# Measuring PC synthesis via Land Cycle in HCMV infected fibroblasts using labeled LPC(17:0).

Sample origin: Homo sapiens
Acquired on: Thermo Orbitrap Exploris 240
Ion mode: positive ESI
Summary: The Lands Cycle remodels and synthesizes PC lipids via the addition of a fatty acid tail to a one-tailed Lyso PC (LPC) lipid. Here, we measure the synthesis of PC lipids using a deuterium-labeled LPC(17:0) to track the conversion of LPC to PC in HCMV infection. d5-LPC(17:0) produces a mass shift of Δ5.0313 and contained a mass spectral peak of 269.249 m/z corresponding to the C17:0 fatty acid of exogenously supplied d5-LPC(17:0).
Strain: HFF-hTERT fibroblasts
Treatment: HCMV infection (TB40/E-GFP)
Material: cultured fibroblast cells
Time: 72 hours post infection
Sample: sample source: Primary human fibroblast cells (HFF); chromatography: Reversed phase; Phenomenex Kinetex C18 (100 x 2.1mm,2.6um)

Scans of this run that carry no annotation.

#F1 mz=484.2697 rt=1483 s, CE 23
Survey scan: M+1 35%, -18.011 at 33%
484.2752 (Intensität 100)
130.9199 (Intensität 61)
446.9444 (Intensität 59)
451.2268 (Intensität 53)
308.3338 (Intensität 53)
348.9122 (Intensität 52)

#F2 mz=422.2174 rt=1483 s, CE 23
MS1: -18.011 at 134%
79.0750 (Intensität 100)
109.9051 (Intensität 94)
169.8282 (Intensität 91)
99.8942 (Intensität 90)
233.8985 (Intensität 85)

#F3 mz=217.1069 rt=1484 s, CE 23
217.1066 (Intensität 100)
213.0379 (Intensität 20)
166.1135 (Intensität 19)
78.9790 (Intensität 18)
188.1681 (Intensität 17)

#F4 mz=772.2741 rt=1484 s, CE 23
239.0949 (Intensität 100)
760.6626 (Intensität 64)
175.1904 (Intensität 54)
287.1897 (Intensität 52)
161.9707 (Intensität 50)
162.1489 (Intensität 50)
85.0814 (Intensität 46)
370.1372 (Intensität 46)

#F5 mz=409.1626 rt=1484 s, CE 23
409.1616 (Intensität 100)
152.0923 (Intensität 23)
79.8757 (Intensität 21)
161.0403 (Intensität 20)
52.9307 (Intensität 19)
194.9276 (Intensität 19)

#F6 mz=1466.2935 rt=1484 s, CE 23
240.7378 (Intensität 100)
852.5742 (Intensität 91)
342.3203 (Intensität 86)
547.5341 (Intensität 82)
337.3024 (Intensität 79)
164.0370 (Intensität 79)
274.0613 (Intensität 71)
660.5078 (Intensität 69)
286.8010 (Intensität 63)

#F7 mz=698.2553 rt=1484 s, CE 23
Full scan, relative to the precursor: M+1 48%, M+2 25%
369.1214 (Intensität 100)
295.1039 (Intensität 92)
221.0849 (Intensität 59)
239.0960 (Intensität 45)
500.7798 (Intensität 38)
379.9072 (Intensität 38)
180.8479 (Intensität 37)
448.9182 (Intensität 37)
346.7399 (Intensität 37)
516.0976 (Intensität 35)

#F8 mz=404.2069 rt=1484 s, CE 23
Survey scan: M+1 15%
175.2148 (Intensität 100)
321.1856 (Intensität 91)
261.8879 (Intensität 87)
389.2982 (Intensität 80)
76.0042 (Intensität 70)
196.8601 (Intensität 69)

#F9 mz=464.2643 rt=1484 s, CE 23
238.8806 (Intensität 100)
189.0404 (Intensität 83)
450.9920 (Intensität 82)
172.9053 (Intensität 80)
388.4683 (Intensität 80)

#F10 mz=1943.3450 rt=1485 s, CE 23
228.9346 (Intensität 100)
167.1730 (Intensität 83)
1241.4160 (Intensität 79)
530.1057 (Intensität 77)
168.9774 (Intensität 76)
390.5582 (Intensität 76)
483.5792 (Intensität 76)
190.5466 (Intensität 75)
230.9090 (Intensität 74)
472.4334 (Intensität 73)
225.4829 (Intensität 71)
199.7199 (Intensität 71)
409.4815 (Intensität 70)
209.4159 (Intensität 67)

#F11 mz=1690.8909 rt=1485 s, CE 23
1440.0895 (Intensität 100)
1027.9476 (Intensität 94)
1078.0437 (Intensität 89)
979.9863 (Intensität 87)
277.6652 (Intensität 80)
274.6974 (Intensität 78)
173.4141 (Intensität 74)

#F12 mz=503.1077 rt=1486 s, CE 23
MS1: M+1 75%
299.0617 (Intensität 100)
415.0365 (Intensität 50)
149.0453 (Intensität 34)
281.0499 (Intensität 30)
89.0543 (Intensität 26)
167.0551 (Intensität 24)
82.0871 (Intensität 23)
123.1449 (Intensität 22)
112.0271 (Intensität 21)

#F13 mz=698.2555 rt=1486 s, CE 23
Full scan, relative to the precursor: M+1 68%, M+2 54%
76.9130 (Intensität 100)
133.9972 (Intensität 99)
412.1250 (Intensität 92)
689.7021 (Intensität 90)
162.1048 (Intensität 90)
624.9533 (Intensität 89)
436.7552 (Intensität 85)
135.8977 (Intensität 79)
312.9145 (Intensität 78)
190.1972 (Intensität 76)
177.9515 (Intensität 74)
322.1120 (Intensität 72)

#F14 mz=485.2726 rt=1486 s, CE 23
471.0307 (Intensität 100)
65.9166 (Intensität 96)
306.9536 (Intensität 94)
51.9131 (Intensität 88)
63.0589 (Intensität 84)

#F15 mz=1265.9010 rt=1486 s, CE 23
318.7420 (Intensität 100)
253.1719 (Intensität 98)
490.7469 (Intensität 97)
394.3803 (Intensität 94)
166.8529 (Intensität 90)
170.0728 (Intensität 89)
254.2846 (Intensität 86)
195.0793 (Intensität 85)

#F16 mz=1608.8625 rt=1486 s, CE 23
763.7355 (Intensität 100)
400.9681 (Intensität 99)
598.2509 (Intensität 88)
601.9908 (Intensität 85)
600.2473 (Intensität 83)
332.8082 (Intensität 83)
357.7262 (Intensität 82)
285.1678 (Intensität 82)
844.4866 (Intensität 80)
294.7330 (Intensität 79)
165.1263 (Intensität 78)
152.4680 (Intensität 78)
276.3585 (Intensität 78)
165.3517 (Intensität 77)
280.0782 (Intensität 76)
207.9983 (Intensität 75)
261.9565 (Intensität 75)
421.9013 (Intensität 74)

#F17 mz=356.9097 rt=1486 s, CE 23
306.1407 (Intensität 100)
212.8901 (Intensität 93)
164.9962 (Intensität 89)
212.9067 (Intensität 82)

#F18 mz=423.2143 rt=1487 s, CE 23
423.2143 (Intensität 100)
252.7562 (Intensität 10)
90.0856 (Intensität 9)
176.0508 (Intensität 9)
69.0591 (Intensität 8)
346.7556 (Intensität 8)
88.0081 (Intensität 7)
366.8074 (Intensität 7)

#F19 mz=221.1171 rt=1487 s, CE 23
221.1172 (Intensität 100)
90.9767 (Intensität 32)
202.0888 (Intensität 13)
54.9910 (Intensität 8)
153.9869 (Intensität 7)
95.1334 (Intensität 6)

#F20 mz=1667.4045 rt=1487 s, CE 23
609.1306 (Intensität 100)
637.8821 (Intensität 92)
725.3013 (Intensität 92)
244.8753 (Intensität 89)

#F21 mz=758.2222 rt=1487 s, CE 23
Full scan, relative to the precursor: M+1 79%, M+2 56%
299.0618 (Intensität 100)
429.0885 (Intensität 53)
503.1070 (Intensität 48)
415.0355 (Intensität 35)
359.0286 (Intensität 33)
355.0701 (Intensität 33)
281.0508 (Intensität 30)
239.0951 (Intensität 20)
221.0848 (Intensität 13)
167.0557 (Intensität 12)
341.0190 (Intensität 10)
149.0450 (Intensität 9)
225.0432 (Intensität 8)
758.2259 (Intensität 6)
369.1205 (Intensität 4)
746.1468 (Intensität 4)
563.0724 (Intensität 4)
97.0421 (Intensität 4)

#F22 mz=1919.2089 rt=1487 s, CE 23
1741.1437 (Intensität 100)
335.0199 (Intensität 99)
273.3899 (Intensität 97)
414.0025 (Intensität 92)
353.5156 (Intensität 91)
378.0146 (Intensität 88)
179.5153 (Intensität 87)
202.5921 (Intensität 85)
227.0025 (Intensität 84)

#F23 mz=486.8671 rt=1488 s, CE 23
126.0891 (Intensität 100)
393.2447 (Intensität 98)
288.0518 (Intensität 91)
56.0717 (Intensität 86)
90.0961 (Intensität 79)
189.8919 (Intensität 74)

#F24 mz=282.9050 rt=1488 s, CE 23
90.9535 (Intensität 100)
152.1564 (Intensität 97)
64.9123 (Intensität 96)
88.0145 (Intensität 89)
154.1284 (Intensität 85)

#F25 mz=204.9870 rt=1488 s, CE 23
204.9872 (Intensität 100)
156.8438 (Intensität 12)
193.1311 (Intensität 10)
91.9172 (Intensität 9)

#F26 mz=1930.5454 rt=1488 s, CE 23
904.7589 (Intensität 100)
1718.5457 (Intensität 98)
608.7365 (Intensität 93)
205.9347 (Intensität 92)
571.8450 (Intensität 89)
153.8515 (Intensität 85)
261.3898 (Intensität 84)
229.2570 (Intensität 77)

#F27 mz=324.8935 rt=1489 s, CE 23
289.7505 (Intensität 100)
202.2553 (Intensität 91)
265.1541 (Intensität 90)
88.9811 (Intensität 87)
298.1188 (Intensität 84)
50.9007 (Intensität 83)
187.9557 (Intensität 76)

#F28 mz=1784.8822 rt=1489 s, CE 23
1150.6592 (Intensität 100)
280.8016 (Intensität 96)
1223.9066 (Intensität 95)
1701.6984 (Intensität 92)
1696.6052 (Intensität 91)
255.9727 (Intensität 87)
529.4868 (Intensität 84)
260.5194 (Intensität 82)
173.4129 (Intensität 75)

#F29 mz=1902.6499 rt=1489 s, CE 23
1683.7805 (Intensität 100)
607.1620 (Intensität 94)
1414.1359 (Intensität 89)
176.5549 (Intensität 85)
307.5008 (Intensität 83)
336.0488 (Intensität 83)
293.1027 (Intensität 82)
355.7316 (Intensität 79)
169.0100 (Intensität 78)

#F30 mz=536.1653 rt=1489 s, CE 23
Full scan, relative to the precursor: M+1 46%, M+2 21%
299.0619 (Intensität 100)
415.0372 (Intensität 57)
503.1076 (Intensität 37)
281.0505 (Intensität 28)
137.9608 (Intensität 23)
448.0600 (Intensität 23)
158.8822 (Intensität 23)
69.0809 (Intensität 22)
130.0406 (Intensität 22)
182.1103 (Intensität 21)
168.7884 (Intensität 20)
139.9298 (Intensität 20)

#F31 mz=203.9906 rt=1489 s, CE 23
203.9907 (Intensität 100)
181.8185 (Intensität 20)
60.8876 (Intensität 20)

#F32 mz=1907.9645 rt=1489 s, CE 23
248.6270 (Intensität 100)
1875.5052 (Intensität 90)
953.6781 (Intensität 89)
409.6228 (Intensität 88)
1248.6417 (Intensität 87)
637.1087 (Intensität 86)
305.9773 (Intensität 84)
169.4006 (Intensität 80)

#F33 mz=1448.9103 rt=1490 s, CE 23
354.3139 (Intensität 100)
189.9943 (Intensität 96)
828.7875 (Intensität 93)
230.1604 (Intensität 90)
995.1187 (Intensität 83)
356.3126 (Intensität 81)
669.4014 (Intensität 78)
327.3568 (Intensität 78)
579.4041 (Intensität 77)
426.9668 (Intensität 76)

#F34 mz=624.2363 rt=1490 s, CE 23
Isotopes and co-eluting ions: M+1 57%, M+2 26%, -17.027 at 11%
405.9112 (Intensität 100)
206.1278 (Intensität 97)
330.8253 (Intensität 94)
240.3046 (Intensität 87)
559.0728 (Intensität 82)
117.0473 (Intensität 80)
148.0132 (Intensität 78)

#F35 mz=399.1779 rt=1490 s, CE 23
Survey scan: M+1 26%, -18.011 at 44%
399.1778 (Intensität 100)
274.9511 (Intensität 3)
104.1151 (Intensität 3)
145.9376 (Intensität 3)
145.0799 (Intensität 3)
98.0425 (Intensität 3)
79.8921 (Intensität 3)
270.1015 (Intensität 3)
222.8047 (Intensität 3)
146.0330 (Intensität 3)

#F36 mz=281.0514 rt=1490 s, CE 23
281.0518 (Intensität 100)
78.6918 (Intensität 93)
124.6832 (Intensität 86)
118.2277 (Intensität 83)
61.7847 (Intensität 83)
174.3061 (Intensität 82)
50.6119 (Intensität 76)
144.4056 (Intensität 76)
245.0528 (Intensität 74)
56.8069 (Intensität 74)
181.9116 (Intensität 74)
123.2862 (Intensität 70)
122.2433 (Intensität 69)

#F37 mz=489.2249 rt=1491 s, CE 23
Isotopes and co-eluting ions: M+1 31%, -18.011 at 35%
489.2241 (Intensität 100)
88.9781 (Intensität 9)
199.0862 (Intensität 9)
163.8731 (Intensität 8)
53.9814 (Intensität 8)
149.8966 (Intensität 8)
98.0105 (Intensität 8)
221.1666 (Intensität 8)

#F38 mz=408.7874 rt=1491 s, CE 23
318.7914 (Intensität 100)
120.9690 (Intensität 88)
61.0378 (Intensität 75)
197.9995 (Intensität 74)

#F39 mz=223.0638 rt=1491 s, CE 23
223.0636 (Intensität 100)
63.9169 (Intensität 16)
126.8961 (Intensität 16)
138.1365 (Intensität 15)
74.0256 (Intensität 15)
72.9469 (Intensität 15)

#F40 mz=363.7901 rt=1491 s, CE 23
143.8405 (Intensität 100)
212.0074 (Intensität 92)
263.0030 (Intensität 91)
125.0077 (Intensität 75)
287.8453 (Intensität 73)
125.1538 (Intensität 71)

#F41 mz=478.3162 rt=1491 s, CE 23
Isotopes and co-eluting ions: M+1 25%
290.9793 (Intensität 100)
230.2928 (Intensität 97)
310.3760 (Intensität 93)
85.0898 (Intensität 91)
111.0334 (Intensität 89)
151.8988 (Intensität 87)

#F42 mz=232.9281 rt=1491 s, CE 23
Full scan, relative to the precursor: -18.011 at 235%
149.0925 (Intensität 100)
151.1273 (Intensität 97)
84.9816 (Intensität 96)
88.9782 (Intensität 85)
50.9922 (Intensität 82)

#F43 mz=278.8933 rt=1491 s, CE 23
153.8259 (Intensität 100)
163.0061 (Intensität 90)
247.0681 (Intensität 90)
120.9600 (Intensität 87)

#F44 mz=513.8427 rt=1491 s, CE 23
137.9293 (Intensität 100)
199.5922 (Intensität 98)
108.6381 (Intensität 95)
72.8682 (Intensität 91)
203.5401 (Intensität 88)
181.9057 (Intensität 87)
328.1579 (Intensität 86)
279.5049 (Intensität 81)
79.2215 (Intensität 74)

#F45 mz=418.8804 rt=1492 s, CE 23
144.0124 (Intensität 100)
156.9450 (Intensität 94)
403.0385 (Intensität 94)
68.0391 (Intensität 93)
280.2463 (Intensität 92)
273.2709 (Intensität 86)
150.9400 (Intensität 86)

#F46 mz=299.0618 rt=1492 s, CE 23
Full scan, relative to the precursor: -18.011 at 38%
299.0615 (Intensität 100)
225.1270 (Intensität 84)
179.1569 (Intensität 76)

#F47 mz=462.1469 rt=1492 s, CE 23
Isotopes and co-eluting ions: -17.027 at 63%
254.4491 (Intensität 100)
238.6299 (Intensität 86)
80.5242 (Intensität 82)
73.7768 (Intensität 82)
109.7535 (Intensität 80)
79.3785 (Intensität 78)
251.0518 (Intensität 78)
97.2619 (Intensität 78)
146.3003 (Intensität 78)
105.4747 (Intensität 76)
103.4071 (Intensität 75)
456.6333 (Intensität 74)
214.4326 (Intensität 73)
163.1066 (Intensität 72)
120.5864 (Intensität 71)
63.2844 (Intensität 69)
287.5724 (Intensität 68)

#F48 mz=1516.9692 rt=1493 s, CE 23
202.0887 (Intensität 100)
995.5730 (Intensität 71)
784.0283 (Intensität 68)
519.6695 (Intensität 59)
169.3468 (Intensität 54)
640.5869 (Intensität 52)
289.4084 (Intensität 51)
221.9903 (Intensität 51)
864.1064 (Intensität 50)
599.7617 (Intensität 49)

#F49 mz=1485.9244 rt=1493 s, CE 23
394.2292 (Intensität 100)
734.0261 (Intensität 98)
692.3359 (Intensität 93)
353.7660 (Intensität 92)
734.8085 (Intensität 87)
574.9596 (Intensität 82)
681.2328 (Intensität 79)

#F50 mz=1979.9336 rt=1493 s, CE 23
202.0885 (Intensität 100)
1544.3074 (Intensität 75)
177.9306 (Intensität 64)
167.4122 (Intensität 63)
1448.0618 (Intensität 63)
280.6040 (Intensität 62)
225.1955 (Intensität 62)
1258.4767 (Intensität 59)
1863.7052 (Intensität 58)
292.9163 (Intensität 55)
225.4257 (Intensität 55)

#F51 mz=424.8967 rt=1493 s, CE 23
81.8905 (Intensität 100)
55.9884 (Intensität 94)

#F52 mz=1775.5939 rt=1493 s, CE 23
1353.5861 (Intensität 100)
1194.7299 (Intensität 88)
1285.4425 (Intensität 86)
793.7521 (Intensität 76)

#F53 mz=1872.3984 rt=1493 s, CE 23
369.4106 (Intensität 100)
284.8754 (Intensität 95)
166.3110 (Intensität 94)
489.0396 (Intensität 92)
879.9371 (Intensität 90)
367.5614 (Intensität 90)
183.9504 (Intensität 79)
221.4219 (Intensität 78)
225.8346 (Intensität 78)

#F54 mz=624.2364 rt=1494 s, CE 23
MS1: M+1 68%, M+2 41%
227.8591 (Intensität 100)
358.3813 (Intensität 97)
77.0472 (Intensität 96)
221.0103 (Intensität 96)

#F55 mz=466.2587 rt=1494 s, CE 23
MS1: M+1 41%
380.3069 (Intensität 100)
50.0415 (Intensität 99)
293.7636 (Intensität 78)
96.9001 (Intensität 75)

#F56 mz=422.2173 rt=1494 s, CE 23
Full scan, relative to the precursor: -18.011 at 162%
168.0878 (Intensität 100)
360.0033 (Intensität 96)
253.0524 (Intensität 93)
311.0392 (Intensität 91)

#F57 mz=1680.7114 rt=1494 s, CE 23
202.0887 (Intensität 100)
1238.5045 (Intensität 73)
434.7608 (Intensität 64)
727.3672 (Intensität 63)
214.6506 (Intensität 62)

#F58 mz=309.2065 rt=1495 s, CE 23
235.1877 (Intensität 100)
131.0577 (Intensität 92)
196.1817 (Intensität 89)
112.9465 (Intensität 88)
268.2162 (Intensität 80)
111.9966 (Intensität 77)
92.0925 (Intensität 74)

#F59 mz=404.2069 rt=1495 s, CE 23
318.2083 (Intensität 100)
311.3297 (Intensität 91)
64.8990 (Intensität 85)
388.4770 (Intensität 85)
78.9412 (Intensität 83)
223.7862 (Intensität 82)

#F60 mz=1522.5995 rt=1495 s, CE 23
489.0509 (Intensität 100)
827.7271 (Intensität 92)
711.9890 (Intensität 91)
968.4278 (Intensität 89)
919.3414 (Intensität 87)
234.4703 (Intensität 86)
563.1210 (Intensität 84)
728.4884 (Intensität 84)
222.2588 (Intensität 84)
189.3546 (Intensität 79)
437.3306 (Intensität 78)
341.4392 (Intensität 76)
